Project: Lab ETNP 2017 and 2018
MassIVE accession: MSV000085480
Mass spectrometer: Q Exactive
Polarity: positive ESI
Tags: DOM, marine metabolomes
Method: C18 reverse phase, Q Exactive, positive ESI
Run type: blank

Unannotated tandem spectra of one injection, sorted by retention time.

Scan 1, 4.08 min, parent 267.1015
>50%: 244.0858
10-50%: 262.0963,226.0752
<10%: 267.1008

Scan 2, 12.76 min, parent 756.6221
>50%: 756.6221
10-50%: 419.2886,513.4380
<10%: 527.3060,285.8236

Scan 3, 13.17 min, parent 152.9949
>50%: 89.0020,112.0179,111.9684
10-50%: 98.0073,117.9595,100.0145,129.9790,135.9701,88.0043,101.0112,88.9524,140.9755
<10%: 111.0203,98.0173,152.9951,97.0095,79.9967,115.9642,109.0191,133.9748,118.9676

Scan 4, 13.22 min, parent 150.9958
>50%: 87.0041,113.9636
10-50%: 110.0200,131.9742,77.9989
<10%: 99.0136,96.0092
